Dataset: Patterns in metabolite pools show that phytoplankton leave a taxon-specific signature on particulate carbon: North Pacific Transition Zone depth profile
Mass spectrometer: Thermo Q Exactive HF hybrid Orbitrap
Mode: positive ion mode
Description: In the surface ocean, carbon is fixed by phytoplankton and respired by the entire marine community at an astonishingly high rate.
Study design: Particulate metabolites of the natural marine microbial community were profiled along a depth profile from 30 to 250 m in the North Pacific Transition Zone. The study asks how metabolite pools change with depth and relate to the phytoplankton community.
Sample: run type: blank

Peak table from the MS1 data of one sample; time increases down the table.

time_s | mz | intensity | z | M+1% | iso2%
661 | 178.059 | 4.6e4 | - | - | -
661 | 170.118 | 4.5e4 | - | - | -
661 | 264.114 | 3.7e4 | - | - | -
661 | 182.093 | 3.6e4 | - | - | -
661 | 241.082 | 3.3e4 | - | - | -
661 | 140.071 | 3.3e4 | - | - | -
661 | 161.096 | 3.2e4 | - | - | -
662 | 343.055 | 1.8e5 | - | - | -
662 | 114.067 | 1.1e5 | - | - | -
662 | 133.074 | 1.1e5 | - | - | -
662 | 137.038 | 7.2e4 | - | - | -
662 | 158.071 | 5.9e4 | - | - | -
662 | 151.050 | 4.8e4 | - | - | -
662 | 297.117 | 4.1e4 | - | - | -
662 | 166.050 | 3.8e4 | - | - | -
662 | 170.092 | 3.2e4 | - | - | -
663 | 84.058 | 9.0e4 | - | - | -
663 | 210.076 | 6.2e4 | - | - | -
663 | 368.162 | 5.5e4 | - | - | -
664 | 429.138 | 1.1e5 | - | - | -
664 | 294.155 | 1.1e5 | - | - | -
664 | 134.081 | 1.0e5 | - | - | -
664 | 93.045 | 4.5e4 | - | - | -
665 | 242.115 | 2.3e5 | - | - | -
665 | 192.087 | 2.1e5 | - | - | -
665 | 162.087 | 5.9e4 | - | - | -
665 | 215.103 | 3.9e4 | - | - | -
665 | 231.124 | 3.8e4 | - | - | -
666 | 239.139 | 1.8e5 | - | - | -
666 | 147.113 | 6.8e4 | - | - | -
666 | 177.055 | 3.4e4 | - | - | -
666 | 148.061 | 3.2e4 | - | - | -
667 | 149.060 | 7.6e4 | - | - | -
667 | 439.033 | 4.8e4 | - | - | -
667 | 416.083 | 4.6e4 | - | - | -
667 | 193.109 | 4.2e4 | - | - | -
667 | 330.138 | 4.0e4 | - | - | -
667 | 270.148 | 4.0e4 | - | - | -
667 | 528.071 | 3.2e4 | - | - | -
668 | 160.097 | 8.8e4 | - | - | -
668 | 427.089 | 7.9e4 | - | - | -
668 | 113.091 | 7.0e4 | - | - | -
668 | 359.092 | 6.3e4 | - | - | -
668 | 484.107 | 5.8e4 | - | - | -
668 | 189.113 | 5.3e4 | - | - | -
668 | 230.096 | 3.7e4 | - | - | -
668 | 381.074 | 1.4e5 | - | - | -
668 | 194.052 | 1.2e5 | - | - | -
668 | 246.022 | 1.1e5 | - | - | -
668 | 151.062 | 7.6e4 | - | - | -
668 | 405.107 | 5.2e4 | - | - | -
668 | 211.012 | 5.0e4 | - | - | -
668 | 195.122 | 4.6e4 | - | - | -
668 | 570.179 | 4.3e4 | - | - | -
668 | 506.089 | 4.3e4 | - | - | -
668 | 221.019 | 4.0e4 | - | - | -
668 | 182.129 | 3.7e4 | - | - | -
668 | 191.093 | 3.6e4 | - | - | -
668 | 251.037 | 3.5e4 | - | - | -
669 | 167.049 | 1.3e5 | - | - | -
669 | 164.128 | 9.5e4 | - | - | -
669 | 143.049 | 9.1e4 | - | - | -
669 | 125.000 | 6.3e4 | - | - | -
669 | 296.066 | 5.6e4 | - | - | -
669 | 127.070 | 4.2e4 | - | - | -
669 | 153.066 | 3.3e4 | - | - | -
670 | 184.073 | 1.8e5 | - | - | -
670 | 469.199 | 1.2e5 | - | - | -
670 | 189.031 | 4.4e4 | - | - | -
670 | 216.086 | 3.9e4 | - | - | -
670 | 95.050 | 3.8e4 | - | - | -
671 | 491.180 | 8.8e4 | - | - | -
671 | 152.029 | 8.5e4 | - | - | -
671 | 338.051 | 7.5e4 | - | - | -
671 | 365.207 | 6.7e4 | - | - | -
671 | 385.099 | 4.5e4 | - | - | -
671 | 421.072 | 4.0e4 | - | - | -
671 | 249.185 | 3.7e4 | - | - | -
671 | 340.048 | 3.3e4 | - | - | -
671 | 188.092 | 3.3e4 | - | - | -
672 | 220.118 | 1.3e5 | - | - | -
672 | 339.345 | 7.7e4 | - | - | -
672 | 180.051 | 7.4e4 | - | - | -
672 | 227.945 | 4.7e4 | - | - | -
672 | 146.081 | 4.6e4 | - | - | -
672 | 187.075 | 4.4e4 | - | - | -
672 | 262.954 | 4.1e4 | - | - | -
672 | 141.102 | 3.8e4 | - | - | -
672 | 257.165 | 3.7e4 | - | - | -
672 | 295.001 | 3.5e4 | - | - | -
672 | 316.983 | 3.4e4 | - | - | -
672 | 91.095 | 3.4e4 | - | - | -
672 | 185.960 | 3.3e4 | - | - | -
672 | 424.186 | 3.2e4 | - | - | -
673 | 297.100 | 3.4e4 | - | - | -
674 | 358.126 | 3.8e4 | - | - | -
675 | 348.071 | 3.4e4 | - | - | -
676 | 195.069 | 2.2e5 | - | - | -
676 | 110.027 | 9.6e4 | - | - | -
676 | 543.164 | 7.5e4 | - | - | -
677 | 218.139 | 1.9e5 | - | - | -
677 | 279.090 | 1.8e5 | - | - | -
677 | 136.062 | 9.4e4 | - | - | -
677 | 333.079 | 3.7e4 | - | - | -
678 | 275.124 | 1.0e5 | - | - | -
678 | 174.011 | 9.5e4 | - | - | -
678 | 184.108 | 5.8e4 | - | - | -
678 | 148.097 | 5.6e4 | - | - | -
678 | 216.080 | 4.2e4 | - | - | -
678 | 152.071 | 3.1e4 | - | - | -
680 | 176.082 | 3.1e4 | - | - | -
680 | 280.139 | 3.1e4 | - | - | -
682 | 98.985 | 8.2e4 | - | - | -
682 | 353.049 | 7.2e4 | - | - | -
682 | 403.194 | 4.4e4 | - | - | -
682 | 213.052 | 1.3e5 | - | - | -
682 | 131.034 | 1.0e5 | - | - | -
682 | 285.100 | 7.8e4 | - | - | -
682 | 274.151 | 6.8e4 | - | - | -
682 | 126.078 | 5.0e4 | - | - | -
682 | 486.159 | 3.5e4 | - | - | -
682 | 180.159 | 3.4e4 | - | - | -
682 | 227.139 | 3.2e4 | - | - | -
683 | 140.047 | 1.3e5 | - | - | -
683 | 297.053 | 1.2e5 | - | - | -
683 | 198.124 | 1.1e5 | - | - | -
683 | 235.034 | 6.4e4 | - | - | -
683 | 126.075 | 4.7e4 | - | - | -
683 | 172.061 | 4.2e4 | - | - | -
683 | 170.092 | 3.6e4 | - | - | -
683 | 290.035 | 3.3e4 | - | - | -
684 | 140.011 | 4.5e4 | - | - | -
684 | 327.045 | 3.4e4 | - | - | -
684 | 205.109 | 3.4e4 | - | - | -
686 | 445.165 | 2.0e5 | - | - | -
686 | 212.047 | 8.6e4 | - | - | -
686 | 250.111 | 4.2e4 | - | - | -
686 | 63.027 | 3.9e4 | - | - | -
686 | 145.076 | 3.1e4 | - | - | -
688 | 323.064 | 6.9e4 | - | - | -
688 | 126.055 | 3.6e4 | - | - | -
688 | 143.011 | 3.1e4 | - | - | -
689 | 231.030 | 8.5e4 | - | - | -
689 | 102.055 | 6.5e4 | - | - | -
689 | 212.033 | 4.2e4 | - | - | -
689 | 290.135 | 3.4e4 | - | - | -
690 | 380.146 | 3.3e4 | - | - | -
691 | 230.094 | 1.1e5 | - | - | -
691 | 402.128 | 7.2e4 | - | - | -
691 | 167.082 | 6.1e4 | - | - | -
691 | 339.621 | 4.3e4 | - | - | -
691 | 180.113 | 4.0e4 | - | - | -
692 | 103.132 | 1.4e5 | - | - | -
692 | 272.106 | 5.1e4 | - | - | -
692 | 226.050 | 4.7e4 | - | - | -
692 | 112.040 | 3.3e4 | - | - | -
693 | 358.164 | 9.8e4 | - | - | -
693 | 88.088 | 8.9e4 | - | - | -
693 | 107.061 | 4.3e4 | - | - | -
693 | 196.108 | 3.1e4 | - | - | -
693 | 283.038 | 3.7e4 | - | - | -
694 | 138.055 | 1.7e5 | - | - | -
694 | 178.123 | 1.5e5 | - | - | -
694 | 148.073 | 8.0e4 | - | - | -
694 | 397.057 | 3.6e4 | - | - | -
694 | 190.098 | 3.5e4 | - | - | -
694 | 131.047 | 3.4e4 | - | - | -
694 | 125.000 | 3.2e4 | - | - | -
695 | 243.207 | 3.9e4 | - | - | -
695 | 156.991 | 3.3e4 | - | - | -
695 | 161.096 | 3.2e4 | - | - | -
696 | 130.159 | 2.0e5 | - | - | -
696 | 213.123 | 1.6e5 | - | - | -
696 | 491.224 | 1.3e5 | - | - | -
696 | 213.094 | 1.2e5 | - | - | -
696 | 243.626 | 9.2e4 | - | - | -
696 | 646.192 | 3.9e4 | - | - | -
697 | 576.194 | 1.4e5 | - | - | -
697 | 313.051 | 1.3e5 | - | - | -
697 | 393.120 | 1.1e5 | - | - | -
697 | 502.157 | 1.0e5 | - | - | -
697 | 241.155 | 8.6e4 | - | - | -
697 | 493.207 | 7.3e4 | - | - | -
697 | 177.025 | 6.2e4 | - | - | -
697 | 89.042 | 6.1e4 | - | - | -
697 | 524.139 | 5.7e4 | - | - | -
697 | 152.057 | 5.4e4 | - | - | -
697 | 384.221 | 4.5e4 | - | - | -
697 | 193.109 | 4.4e4 | - | - | -
697 | 153.066 | 4.1e4 | - | - | -
697 | 211.108 | 3.8e4 | - | - | -
697 | 107.086 | 3.4e4 | - | - | -
697 | 175.087 | 3.2e4 | - | - | -
697 | 127.039 | 3.2e4 | - | - | -
698 | 371.187 | 1.6e5 | - | - | -
698 | 223.063 | 8.7e4 | - | - | -
698 | 91.055 | 6.1e4 | - | - | -
698 | 202.108 | 5.8e4 | - | - | -
698 | 96.056 | 5.4e4 | - | - | -
698 | 361.154 | 4.7e4 | - | - | -
698 | 667.207 | 4.0e4 | - | - | -
698 | 219.899 | 3.6e4 | - | - | -
698 | 144.066 | 3.3e4 | - | - | -
698 | 190.071 | 3.2e4 | - | - | -
699 | 177.055 | 3.2e4 | - | - | -
700 | 204.123 | 1.4e5 | - | - | -
700 | 313.176 | 6.6e4 | - | - | -
700 | 404.177 | 6.1e4 | - | - | -
700 | 151.070 | 5.6e4 | - | - | -
700 | 190.050 | 5.2e4 | - | - | -
700 | 167.154 | 4.7e4 | - | - | -
700 | 300.192 | 4.6e4 | - | - | -
700 | 97.029 | 4.4e4 | - | - | -
700 | 326.082 | 3.7e4 | - | - | -
700 | 85.029 | 3.6e4 | - | - | -
700 | 374.195 | 3.2e4 | - | - | -
701 | 276.196 | 2.1e5 | - | - | -
701 | 416.217 | 1.9e5 | - | - | -
701 | 106.087 | 1.7e5 | - | - | -
701 | 304.100 | 1.7e5 | - | - | -
701 | 435.104 | 1.2e5 | - | - | -
701 | 155.043 | 1.0e5 | - | - | -
701 | 330.139 | 8.4e4 | - | - | -
701 | 116.071 | 8.1e4 | - | - | -
701 | 193.134 | 6.6e4 | - | - | -
701 | 379.150 | 6.1e4 | - | - | -
701 | 587.229 | 6.1e4 | - | - | -
701 | 337.153 | 5.9e4 | - | - | -
701 | 114.055 | 4.5e4 | - | - | -
701 | 415.213 | 4.5e4 | - | - | -
701 | 122.547 | 4.1e4 | - | - | -
701 | 709.268 | 3.9e4 | - | - | -
701 | 444.868 | 3.5e4 | - | - | -
701 | 399.128 | 3.3e4 | - | - | -
701 | 400.221 | 3.3e4 | - | - | -
701 | 167.107 | 3.2e4 | - | - | -
701 | 423.064 | 3.2e4 | - | - | -
701 | 243.149 | 3.2e4 | - | - | -
701 | 182.093 | 3.2e4 | - | - | -
701 | 136.051 | 3.1e4 | - | - | -
702 | 143.082 | 1.2e5 | - | - | -
702 | 130.134 | 7.9e4 | - | - | -
702 | 102.046 | 6.9e4 | - | - | -
702 | 288.132 | 5.0e4 | - | - | -
702 | 588.181 | 4.7e4 | - | - | -
702 | 313.143 | 4.3e4 | - | - | -
702 | 192.113 | 3.5e4 | - | - | -
702 | 180.159 | 3.3e4 | - | - | -
702 | 271.129 | 3.2e4 | - | - | -
703 | 216.123 | 1.3e5 | - | - | -
703 | 210.160 | 8.7e4 | - | - | -
703 | 140.118 | 8.6e4 | - | - | -
703 | 167.093 | 8.3e4 | - | - | -
703 | 331.564 | 8.3e4 | - | - | -
703 | 334.705 | 8.2e4 | - | - | -
703 | 318.106 | 8.1e4 | - | - | -
703 | 171.124 | 6.4e4 | - | - | -
703 | 72.045 | 6.1e4 | - | - | -
703 | 170.129 | 5.7e4 | - | - | -
703 | 130.123 | 5.5e4 | - | - | -
703 | 437.102 | 5.0e4 | - | - | -
703 | 210.113 | 4.2e4 | - | - | -
703 | 315.159 | 3.7e4 | - | - | -
703 | 353.207 | 3.7e4 | - | - | -
703 | 227.513 | 3.5e4 | - | - | -
704 | 102.067 | 2.3e5 | - | - | -
704 | 117.066 | 2.2e5 | - | - | -
704 | 89.071 | 2.2e5 | - | - | -
704 | 85.077 | 2.1e5 | - | - | -
704 | 128.082 | 2.0e5 | - | - | -
704 | 400.244 | 1.9e5 | 1 | 24 | -
704 | 127.087 | 1.9e5 | - | - | -
704 | 125.108 | 1.9e5 | - | - | -
704 | 140.082 | 1.8e5 | - | - | -
704 | 115.087 | 1.7e5 | - | - | -
704 | 73.077 | 1.7e5 | - | - | -
704 | 114.103 | 1.5e5 | - | - | -
704 | 75.056 | 1.5e5 | - | - | -
704 | 145.097 | 1.4e5 | - | - | -
704 | 136.087 | 1.3e5 | - | - | -
704 | 142.098 | 1.2e5 | - | - | -
704 | 117.103 | 1.1e5 | - | - | -
704 | 154.098 | 1.1e5 | - | - | -
704 | 116.082 | 1.1e5 | - | - | -
704 | 121.032 | 1.1e5 | - | - | -
704 | 225.207 | 1.0e5 | - | - | -
704 | 105.066 | 1.0e5 | - | - | -
704 | 168.113 | 9.0e4 | - | - | -
704 | 259.129 | 8.7e4 | - | - | -
704 | 150.103 | 8.0e4 | - | - | -
704 | 411.106 | 7.6e4 | - | - | -
704 | 153.114 | 7.1e4 | - | - | -
704 | 149.082 | 7.0e4 | - | - | -
704 | 169.097 | 6.6e4 | - | - | -
704 | 158.092 | 6.3e4 | - | - | -
704 | 158.129 | 6.2e4 | - | - | -
704 | 176.103 | 5.5e4 | - | - | -
704 | 85.040 | 5.4e4 | - | - | -
704 | 156.113 | 5.2e4 | - | - | -
704 | 175.108 | 5.1e4 | - | - | -
704 | 128.071 | 5.0e4 | - | - | -
704 | 179.093 | 5.0e4 | - | - | -
704 | 165.102 | 5.0e4 | - | - | -
704 | 134.071 | 4.9e4 | - | - | -
704 | 153.102 | 4.5e4 | - | - | -
704 | 159.113 | 4.5e4 | - | - | -
704 | 174.087 | 4.5e4 | - | - | -
704 | 155.029 | 4.2e4 | - | - | -
704 | 154.044 | 4.0e4 | - | - | -
704 | 134.118 | 3.8e4 | - | - | -
704 | 174.124 | 3.7e4 | - | - | -
704 | 172.181 | 3.7e4 | - | - | -
704 | 150.113 | 3.7e4 | - | - | -
704 | 166.050 | 3.6e4 | - | - | -
704 | 182.129 | 3.5e4 | - | - | -
704 | 119.084 | 3.3e4 | - | - | -
704 | 190.026 | 7.6e4 | - | - | -
704 | 232.082 | 6.7e4 | - | - | -
704 | 544.218 | 6.0e4 | - | - | -
704 | 566.199 | 5.5e4 | - | - | -
704 | 227.509 | 5.0e4 | - | - | -
704 | 315.301 | 4.1e4 | - | - | -
704 | 175.098 | 3.8e4 | - | - | -
704 | 91.030 | 3.3e4 | - | - | -
704 | 274.116 | 3.2e4 | - | - | -
704 | 231.124 | 3.2e4 | - | - | -
704 | 156.102 | 3.1e4 | - | - | -
705 | 377.093 | 1.4e5 | - | - | -
705 | 105.034 | 3.3e4 | - | - | -
706 | 96.064 | 1.4e5 | - | - | -
706 | 170.140 | 8.8e4 | - | - | -
706 | 412.102 | 7.4e4 | - | - | -
706 | 237.587 | 6.2e4 | - | - | -
706 | 322.988 | 3.8e4 | - | - | -
706 | 119.069 | 3.2e4 | - | - | -
707 | 383.218 | 1.6e5 | - | - | -
707 | 265.029 | 4.8e4 | - | - | -
707 | 121.076 | 4.7e4 | - | - | -
707 | 427.171 | 3.9e4 | - | - | -
708 | 87.045 | 1.8e5 | - | - | -
708 | 192.138 | 3.8e4 | - | - | -
708 | 311.124 | 3.7e4 | - | - | -
708 | 327.045 | 3.6e4 | - | - | -
708 | 122.097 | 3.4e4 | - | - | -
708 | 97.065 | 3.3e4 | - | - | -
708 | 130.061 | 3.2e4 | - | - | -
709 | 243.048 | 7.9e4 | - | - | -
709 | 88.051 | 5.5e4 | - | - | -
709 | 234.134 | 4.4e4 | - | - | -
709 | 221.898 | 4.4e4 | - | - | -
709 | 277.199 | 4.1e4 | - | - | -
709 | 221.922 | 3.4e4 | - | - | -
709 | 177.114 | 3.4e4 | - | - | -
710 | 139.027 | 9.4e4 | - | - | -
710 | 414.989 | 6.3e4 | - | - | -
710 | 222.096 | 4.1e4 | - | - | -
710 | 162.929 | 3.8e4 | - | - | -
710 | 155.950 | 3.6e4 | - | - | -
711 | 166.063 | 1.1e5 | - | - | -
711 | 128.107 | 4.0e4 | - | - | -
713 | 157.170 | 8.0e4 | - | - | -
713 | 203.103 | 3.7e4 | - | - | -
714 | 222.080 | 9.1e4 | - | - | -
715 | 266.124 | 9.4e4 | - | - | -
715 | 150.014 | 6.6e4 | - | - | -
716 | 664.117 | 4.1e4 | - | - | -
717 | 146.129 | 8.3e4 | - | - | -
717 | 151.050 | 4.7e4 | - | - | -
717 | 228.069 | 3.3e4 | - | - | -
717 | 100.087 | 3.2e4 | - | - | -
717 | 203.114 | 3.1e4 | - | - | -
718 | 141.047 | 2.1e5 | - | - | -
718 | 586.126 | 1.2e5 | 1 | 23 | -
718 | 139.059 | 1.0e5 | - | - | -
718 | 431.033 | 8.9e4 | - | - | -
718 | 608.108 | 7.5e4 | - | - | -
718 | 392.034 | 6.1e4 | - | - | -
718 | 283.283 | 5.9e4 | - | - | -
718 | 354.940 | 5.8e4 | - | - | -
718 | 338.182 | 5.4e4 | - | - | -
718 | 419.002 | 3.6e4 | - | - | -
718 | 642.121 | 3.4e4 | - | - | -
719 | 352.059 | 1.5e5 | - | - | -
719 | 370.053 | 1.4e5 | - | - | -
719 | 210.097 | 1.3e5 | - | - | -
719 | 559.159 | 1.3e5 | 1 | 20 | -
719 | 432.029 | 1.1e5 | - | - | -
719 | 705.105 | 6.9e4 | - | - | -
719 | 228.196 | 6.7e4 | - | - | -
719 | 430.995 | 5.0e4 | - | - | -
719 | 391.012 | 3.6e4 | - | - | -
719 | 749.068 | 3.3e4 | - | - | -
719 | 602.091 | 3.3e4 | - | - | -
719 | 243.207 | 3.2e4 | - | - | -
720 | 196.040 | 4.6e4 | - | - | -
720 | 453.015 | 4.4e4 | - | - | -
720 | 145.061 | 3.7e4 | - | - | -
720 | 195.005 | 3.4e4 | - | - | -
720 | 374.041 | 3.3e4 | - | - | -
720 | 153.066 | 3.1e4 | - | - | -
